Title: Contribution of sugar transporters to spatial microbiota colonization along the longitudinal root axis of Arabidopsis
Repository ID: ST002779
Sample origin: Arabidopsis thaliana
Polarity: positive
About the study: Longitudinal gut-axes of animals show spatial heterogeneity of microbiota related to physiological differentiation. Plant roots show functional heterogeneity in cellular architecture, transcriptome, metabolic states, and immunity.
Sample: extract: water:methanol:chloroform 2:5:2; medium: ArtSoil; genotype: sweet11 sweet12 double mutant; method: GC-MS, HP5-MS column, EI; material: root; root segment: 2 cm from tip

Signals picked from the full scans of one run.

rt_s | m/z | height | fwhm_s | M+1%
938 | 285.2 | 5.4e4 | 2 | 25
938 | 69.1 | 5.2e4 | 2 | -
938 | 269.2 | 5.1e4 | 2 | 25
938 | 116.1 | 4.0e4 | 2 | -
938 | 83.1 | 3.4e4 | 2 | -
938 | 97.1 | 3.1e4 | 2 | -
938 | 95.1 | 3.1e4 | 2 | -
938 | 187.1 | 3.0e4 | 2 | -
938 | 185.1 | 2.9e4 | 2 | 17
938 | 159.1 | 2.8e4 | 2 | 17
938 | 98.1 | 2.7e4 | 2 | -
938 | 243.1 | 2.6e4 | 2 | 22
938 | 81.1 | 2.5e4 | 2 | -
938 | 134.0 | 2.1e4 | 2 | -
938 | 171.1 | 2.0e4 | 2 | 18
938 | 229.1 | 2.0e4 | 2 | -
938 | 257.2 | 1.8e4 | 2 | 26
938 | 67.1 | 1.8e4 | 2 | -
956 | 259.1 | 5.5e4 | 2 | 22
956 | 189.1 | 2.9e4 | 2 | 21
957 | 100.0 | 1.9e4 | 3 | -
960 | 73.1 | 5.1e4 | 13 | -
960 | 159.1 | 2.7e4 | 2 | 17
960 | 243.1 | 2.1e4 | 2 | 24
960 | 258.1 | 7.4e4 | 2 | -
963 | 218.1 | 3.0e4 | 2 | 26
966 | 217.1 | 3.2e4 | 7 | -
967 | 361.2 | 2.0e4 | 2 | 34
968 | 204.1 | 3.9e4 | 2 | -
975 | 305.1 | 3.4e5 | 2 | 29
975 | 217.1 | 3.1e5 | 2 | 20
975 | 318.1 | 1.8e5 | 2 | -
975 | 191.1 | 1.6e5 | 2 | 18
975 | 265.1 | 8.0e4 | 2 | 24
975 | 319.1 | 7.8e4 | 2 | -
975 | 204.1 | 6.6e4 | 2 | -
975 | 320.1 | 3.4e4 | 2 | 33
975 | 129.0 | 3.3e4 | 2 | 17
975 | 433.2 | 3.1e4 | 2 | 45
975 | 367.2 | 3.0e4 | 2 | 34
975 | 103.0 | 2.7e4 | 2 | 11
975 | 291.1 | 2.1e4 | 2 | -
975 | 205.1 | 1.9e4 | 3 | -
975 | 147.1 | 2.8e5 | 3 | 16
975 | 73.1 | 2.2e5 | 3 | 9
975 | 432.2 | 3.4e4 | 2 | -
975 | 133.0 | 3.3e4 | 2 | -
976 | 267.0 | 2.1e4 | 3 | 27
976 | 355.1 | 2.7e5 | 2 | 36
976 | 281.0 | 1.3e5 | 2 | 30
976 | 221.1 | 1.3e5 | 2 | 22
976 | 207.0 | 5.1e4 | 2 | 22
976 | 429.1 | 4.4e4 | 2 | 45
976 | 341.0 | 4.0e4 | 2 | 32
976 | 503.2 | 2.5e4 | 2 | -
976 | 295.1 | 2.4e4 | 2 | 31
976 | 401.0 | 1.9e4 | 2 | 39
976 | 415.1 | 3.0e4 | 2 | 41
1012 | 337.3 | 2.3e4 | 1 | 27
1018 | 333.1 | 2.9e4 | 2 | 35
1020 | 357.2 | 3.8e4 | 2 | 35
1023 | 117.0 | 6.5e5 | 2 | 10
1023 | 132.0 | 3.9e5 | 2 | -
1023 | 73.1 | 3.5e5 | 2 | 10
1023 | 129.0 | 2.7e5 | 2 | 14
1023 | 75.0 | 2.6e5 | 2 | 7
1023 | 145.0 | 2.6e5 | 2 | 14
1023 | 131.0 | 9.8e4 | 2 | -
1023 | 133.1 | 8.4e4 | 2 | -
1023 | 83.1 | 3.5e4 | 2 | -
1023 | 97.1 | 3.5e4 | 2 | -
1023 | 116.1 | 3.4e4 | 2 | -
1023 | 95.1 | 3.0e4 | 2 | -
1023 | 98.1 | 2.6e4 | 2 | -
1023 | 81.1 | 2.6e4 | 2 | -
1023 | 111.1 | 2.1e4 | 2 | -
1023 | 67.1 | 2.0e4 | 2 | -
1023 | 341.3 | 8.9e5 | 2 | 28
1023 | 356.3 | 1.2e5 | 2 | 31
1023 | 201.1 | 1.0e5 | 2 | -
1023 | 313.2 | 5.6e4 | 2 | 25
1023 | 69.1 | 5.4e4 | 2 | -
1023 | 297.3 | 5.1e4 | 2 | 25
1023 | 257.2 | 3.4e4 | 2 | 24
1023 | 185.1 | 3.3e4 | 2 | 17
1023 | 187.1 | 3.2e4 | 2 | -
1023 | 159.1 | 2.8e4 | 2 | -
1023 | 143.0 | 2.4e4 | 2 | -
1023 | 134.0 | 2.2e4 | 2 | -
1023 | 171.1 | 2.0e4 | 2 | 18
1023 | 71.1 | 1.9e4 | 2 | -
1025 | 202.1 | 4.6e4 | 2 | 24
1026 | 227.0 | 4.1e4 | 2 | 22
1026 | 211.0 | 2.9e4 | 2 | 15
1026 | 191.1 | 1.8e4 | 2 | 20
1026 | 299.1 | 5.2e4 | 2 | 26
1026 | 315.1 | 3.1e4 | 2 | 29
1026 | 243.1 | 2.6e4 | 3 | -
1027 | 156.1 | 3.5e4 | 2 | -
1027 | 325.1 | 2.6e4 | 2 | 33
1027 | 128.1 | 2.6e4 | 2 | -
1027 | 183.1 | 2.5e4 | 2 | 20
1027 | 414.2 | 1.8e5 | 2 | 36
1027 | 242.1 | 5.7e4 | 2 | -
1032 | 333.1 | 2.9e4 | 2 | -
1037 | 429.1 | 2.3e5 | 2 | 43
1037 | 355.1 | 2.2e5 | 2 | 36
1037 | 221.1 | 1.6e5 | 2 | 25
1037 | 73.1 | 1.5e5 | 2 | 10
1037 | 281.0 | 1.3e5 | 2 | 28
1037 | 207.0 | 6.7e4 | 2 | 23
1037 | 341.0 | 4.9e4 | 2 | 34
1037 | 295.1 | 4.2e4 | 2 | 29
1037 | 401.0 | 2.5e4 | 2 | 37
1037 | 267.0 | 2.3e4 | 2 | 29
1038 | 415.0 | 2.3e4 | 2 | 43
1043 | 218.1 | 2.6e4 | 2 | 23
1075 | 73.1 | 5.1e4 | 3 | -
1075 | 299.1 | 3.8e4 | 2 | 27
1075 | 387.2 | 3.1e4 | 2 | 35
1094 | 73.1 | 1.8e5 | 2 | 9
1094 | 327.0 | 2.0e4 | 2 | 32
1094 | 355.1 | 2.0e5 | 2 | 36
1094 | 281.0 | 1.9e5 | 2 | 28
1094 | 221.1 | 1.9e5 | 2 | 24
1094 | 429.1 | 1.9e5 | 2 | 46
1094 | 503.2 | 9.3e4 | 2 | 49
1094 | 207.0 | 8.2e4 | 2 | 22
1094 | 341.0 | 5.7e4 | 2 | 31
1094 | 431.1 | 5.7e4 | 2 | 28
1094 | 295.1 | 5.6e4 | 2 | 32
1094 | 505.1 | 3.3e4 | 2 | 37
1094 | 415.0 | 2.9e4 | 2 | 41
1094 | 267.0 | 2.8e4 | 2 | 26
1094 | 369.1 | 2.5e4 | 2 | 38
1094 | 401.0 | 2.4e4 | 2 | 37
1095 | 191.0 | 2.1e4 | 2 | 22
1113 | 318.1 | 2.1e4 | 2 | 34
1140 | 204.1 | 2.3e4 | 2 | -
1146 | 361.2 | 4.6e4 | 2 | 34
1146 | 217.1 | 3.2e4 | 2 | -
1146 | 172.1 | 2.5e4 | 2 | 19
1148 | 147.1 | 2.5e5 | 3 | -
1148 | 73.1 | 1.8e5 | 2 | 9
1148 | 355.1 | 3.5e5 | 2 | 37
1148 | 221.1 | 2.5e5 | 2 | 23
1148 | 281.0 | 2.2e5 | 2 | 28
1148 | 429.1 | 1.7e5 | 2 | 43
1148 | 207.0 | 1.0e5 | 2 | 22
1148 | 503.2 | 7.9e4 | 2 | 51
1148 | 295.1 | 7.8e4 | 2 | 30
1148 | 341.0 | 6.7e4 | 2 | 34
1148 | 267.0 | 3.5e4 | 2 | 26
1148 | 369.1 | 3.3e4 | 2 | 36
1148 | 415.0 | 3.3e4 | 2 | 40
1148 | 401.0 | 3.1e4 | 2 | 34
1148 | 505.2 | 2.8e4 | 2 | 39
1148 | 327.0 | 2.3e4 | 2 | 32
1148 | 149.0 | 2.3e4 | 3 | 11
1148 | 325.0 | 1.8e4 | 2 | 35
1171 | 186.1 | 5.0e4 | 2 | 17
1198 | 361.2 | 1.5e6 | 2 | 32
1198 | 73.1 | 4.9e5 | 2 | 8
1198 | 217.1 | 4.6e5 | 2 | 23
1198 | 147.1 | 4.1e5 | 2 | 15
1198 | 437.2 | 2.4e5 | 2 | 40
1198 | 271.1 | 1.8e5 | 2 | 24
1198 | 169.0 | 1.5e5 | 2 | 15
1198 | 103.1 | 1.1e5 | 2 | 10
1198 | 243.1 | 1.0e5 | 2 | 22
1198 | 129.0 | 9.5e4 | 2 | 16
1198 | 319.2 | 8.5e4 | 2 | -
1198 | 191.1 | 8.3e4 | 2 | 20
1198 | 205.1 | 5.1e4 | 2 | -
1198 | 331.1 | 4.4e4 | 2 | 34
1198 | 230.1 | 3.8e4 | 2 | -
1198 | 189.1 | 3.7e4 | 2 | -
1198 | 133.0 | 3.4e4 | 2 | 16
1198 | 320.1 | 3.3e4 | 2 | -
1198 | 131.0 | 3.0e4 | 2 | 18
1198 | 229.1 | 2.9e4 | 2 | -
1198 | 117.0 | 2.8e4 | 2 | 13
1198 | 257.1 | 2.8e4 | 2 | 24
1198 | 231.1 | 2.5e4 | 2 | -
1198 | 157.0 | 2.3e4 | 2 | 15
1198 | 143.0 | 1.8e4 | 2 | 15
1198 | 259.1 | 1.8e4 | 2 | 25
1198 | 355.1 | 3.5e5 | 2 | 35
1198 | 221.1 | 2.8e5 | 2 | 23
1198 | 429.1 | 2.7e5 | 2 | 42
1198 | 281.0 | 2.2e5 | 2 | 28
1198 | 207.0 | 1.2e5 | 2 | 21
1198 | 451.2 | 9.9e4 | 2 | 40
1198 | 295.1 | 9.2e4 | 2 | 32
1198 | 341.0 | 7.1e4 | 2 | 33
1198 | 503.2 | 6.2e4 | 2 | 51
1198 | 204.1 | 5.4e4 | 2 | -
1198 | 369.1 | 4.4e4 | 2 | 38
1198 | 267.0 | 3.6e4 | 2 | 29
1198 | 401.0 | 3.3e4 | 2 | 36
1198 | 415.1 | 3.3e4 | 2 | 42
1198 | 327.0 | 2.5e4 | 2 | 34
1198 | 505.2 | 2.2e4 | 2 | 36
1198 | 325.0 | 1.9e4 | 2 | 33
1198 | 265.0 | 1.9e4 | 2 | 31
1206 | 239.2 | 2.0e4 | 2 | 20
1235 | 185.1 | 4.5e4 | 1 | 12
1240 | 204.1 | 3.0e4 | 2 | 25
1240 | 361.2 | 2.4e4 | 2 | 34
1240 | 217.1 | 1.9e4 | 2 | -
1244 | 355.1 | 2.7e5 | 2 | 35
1244 | 221.1 | 2.4e5 | 2 | 24
1244 | 429.1 | 2.3e5 | 2 | 42
1244 | 281.0 | 2.1e5 | 2 | 28
1244 | 73.1 | 1.6e5 | 2 | 9
1244 | 207.0 | 1.2e5 | 2 | 22
1244 | 295.1 | 8.5e4 | 2 | 30
1244 | 341.0 | 6.2e4 | 2 | 35
1244 | 369.1 | 4.3e4 | 2 | 38
1244 | 148.0 | 3.7e4 | 2 | -
1244 | 267.0 | 3.2e4 | 2 | 26
1244 | 415.1 | 2.8e4 | 2 | 41
1244 | 401.0 | 2.6e4 | 2 | 40
1244 | 327.0 | 2.3e4 | 2 | 32
1245 | 503.2 | 8.3e4 | 2 | 51
1245 | 505.1 | 3.0e4 | 2 | 36
1267 | 267.2 | 2.3e4 | 2 | 20
1272 | 267.2 | 2.7e4 | 3 | 20
1284 | 204.1 | 5.8e4 | 2 | 24
1284 | 239.1 | 3.0e4 | 2 | 16
1284 | 217.1 | 2.7e4 | 2 | -
1288 | 221.1 | 2.3e5 | 2 | 23
1288 | 73.1 | 1.5e5 | 2 | 9
1288 | 207.0 | 1.2e5 | 2 | 22
1288 | 327.0 | 2.0e4 | 2 | 35
1288 | 355.1 | 2.6e5 | 2 | 34
1288 | 281.0 | 1.9e5 | 2 | 28
1288 | 429.1 | 1.8e5 | 2 | 43
1288 | 295.1 | 8.3e4 | 2 | 30
1288 | 503.1 | 7.1e4 | 2 | 53
1288 | 341.0 | 5.6e4 | 2 | 34
1288 | 369.1 | 4.1e4 | 2 | 38
1288 | 267.0 | 3.0e4 | 2 | 26
1288 | 505.1 | 2.7e4 | 2 | 37
1288 | 415.0 | 2.5e4 | 2 | 44
1288 | 401.0 | 2.4e4 | 2 | 41
1297 | 204.1 | 7.7e4 | 2 | 22
1297 | 217.1 | 3.9e4 | 3 | -
1297 | 197.1 | 1.9e4 | 2 | 22
1298 | 191.1 | 2.9e4 | 2 | 20
1317 | 73.1 | 1.1e5 | 2 | 11
1317 | 217.1 | 7.4e4 | 2 | 26
1317 | 129.0 | 2.7e4 | 2 | 17
1317 | 169.0 | 2.7e4 | 2 | 16
1317 | 103.1 | 2.4e4 | 2 | 12
1317 | 243.1 | 2.4e4 | 1 | 25
1317 | 324.2 | 9.6e4 | 1 | 30
1317 | 361.2 | 8.2e4 | 1 | 34
1317 | 271.1 | 2.7e4 | 1 | 26
1317 | 450.2 | 1.9e4 | 2 | 43
1320 | 204.1 | 2.3e5 | 2 | 20
1320 | 191.1 | 4.6e4 | 2 | 20
1329 | 355.1 | 2.5e5 | 2 | 36
1329 | 221.1 | 2.4e5 | 2 | 23
1329 | 429.1 | 1.8e5 | 2 | 44
1329 | 281.0 | 1.8e5 | 2 | 29
1329 | 73.1 | 1.4e5 | 2 | 9
1329 | 295.1 | 8.6e4 | 2 | 30
1329 | 503.2 | 6.2e4 | 2 | 53
1329 | 341.0 | 5.8e4 | 2 | 34
1329 | 369.1 | 4.2e4 | 2 | 38
1329 | 267.0 | 3.0e4 | 2 | 28
1329 | 401.0 | 2.4e4 | 2 | 38
1329 | 505.1 | 2.3e4 | 2 | 36
1329 | 327.0 | 2.2e4 | 2 | 29
1329 | 415.0 | 2.4e4 | 2 | 39
1373 | 73.1 | 8.9e4 | 3 | -
1373 | 341.0 | 3.8e4 | 2 | 38
1373 | 267.0 | 2.0e4 | 3 | 29
1373 | 355.1 | 1.6e5 | 2 | 35
1373 | 221.1 | 1.5e5 | 2 | 24
1373 | 281.0 | 1.3e5 | 3 | 29
1373 | 429.1 | 1.1e5 | 2 | 44
1373 | 295.1 | 5.6e4 | 2 | 32
1373 | 431.1 | 3.5e4 | 2 | 32
1373 | 369.1 | 3.0e4 | 2 | 36
1373 | 503.2 | 4.2e4 | 2 | 49
1399 | 129.1 | 3.0e4 | 2 | -
1399 | 343.3 | 2.9e4 | 2 | 27
1399 | 382.4 | 2.6e4 | 2 | 29
1411 | 83.1 | 3.4e4 | 2 | 11
1411 | 129.1 | 2.7e4 | 2 | -
1411 | 255.2 | 2.4e4 | 2 | 23
1411 | 484.5 | 2.3e4 | 2 | 38
1411 | 394.4 | 2.2e4 | 2 | 31
1421 | 217.1 | 3.4e4 | 3 | -
1421 | 393.2 | 3.4e4 | 2 | 42
1421 | 361.2 | 2.0e4 | 2 | 33
1421 | 450.2 | 1.9e4 | 2 | 42
1422 | 73.1 | 6.6e4 | 4 | -
1422 | 221.1 | 9.0e4 | 3 | 24
1422 | 295.1 | 3.3e4 | 3 | 33
1422 | 355.1 | 8.7e4 | 2 | 36
1422 | 281.0 | 7.9e4 | 3 | 27
1422 | 429.1 | 6.5e4 | 2 | 42
1422 | 341.0 | 2.3e4 | 3 | 37
1422 | 503.1 | 2.3e4 | 2 | 52
1435 | 129.1 | 1.7e5 | 2 | 17
1435 | 381.4 | 8.0e4 | 2 | 29
1435 | 73.1 | 6.3e4 | 3 | -
1435 | 145.1 | 5.9e4 | 2 | -
1435 | 121.1 | 5.7e4 | 2 | -
1435 | 95.1 | 5.7e4 | 2 | -
1435 | 107.1 | 4.9e4 | 2 | -
1435 | 119.1 | 4.8e4 | 2 | -
1435 | 81.1 | 4.4e4 | 2 | 12
1435 | 161.1 | 4.2e4 | 2 | -
1435 | 159.1 | 4.1e4 | 2 | -
1435 | 105.1 | 3.8e4 | 2 | -
1435 | 109.1 | 3.8e4 | 2 | -
1435 | 275.3 | 3.6e4 | 2 | 24
1435 | 163.1 | 3.5e4 | 2 | 19
1435 | 135.1 | 3.5e4 | 2 | -
1435 | 149.1 | 3.3e4 | 3 | 15
1435 | 217.1 | 3.1e4 | 3 | 20
1435 | 143.1 | 3.0e4 | 2 | -
1435 | 69.1 | 3.0e4 | 3 | 11
1435 | 93.1 | 2.9e4 | 2 | -
1435 | 120.1 | 2.9e4 | 2 | -
1435 | 213.1 | 2.9e4 | 2 | -
1435 | 71.1 | 2.7e4 | 2 | 12
1435 | 85.1 | 2.7e4 | 2 | 8
1435 | 173.1 | 2.5e4 | 2 | -
1435 | 471.4 | 2.4e4 | 2 | 40
1435 | 97.1 | 2.2e4 | 2 | 14
1435 | 123.1 | 2.1e4 | 2 | 15
1435 | 203.2 | 2.0e4 | 2 | -
1435 | 83.1 | 1.9e4 | 2 | -
1435 | 146.1 | 1.8e4 | 2 | -
1436 | 396.4 | 1.9e5 | 2 | 33
1436 | 357.4 | 1.8e5 | 2 | 28
1436 | 486.5 | 7.9e4 | 2 | 40
1436 | 255.2 | 5.5e4 | 2 | 21
1436 | 356.3 | 4.9e4 | 2 | -
1436 | 133.1 | 4.5e4 | 2 | -
1436 | 160.1 | 3.4e4 | 2 | -
1436 | 91.1 | 2.6e4 | 2 | -
1436 | 111.1 | 2.1e4 | 2 | 12
1481 | 221.1 | 5.8e4 | 3 | 25
1481 | 355.1 | 5.3e4 | 3 | 35
1481 | 73.1 | 5.2e4 | 4 | -
1481 | 429.1 | 3.7e4 | 3 | 42
1481 | 295.1 | 2.0e4 | 3 | 33
1481 | 361.2 | 5.2e4 | 3 | 35
1481 | 281.0 | 5.2e4 | 4 | 29
1481 | 217.1 | 2.8e4 | 3 | -
1481 | 204.1 | 1.9e4 | 3 | -
1550 | 355.1 | 3.1e4 | 4 | 36
1551 | 221.1 | 3.5e4 | 4 | 24
1551 | 429.1 | 2.2e4 | 3 | 44
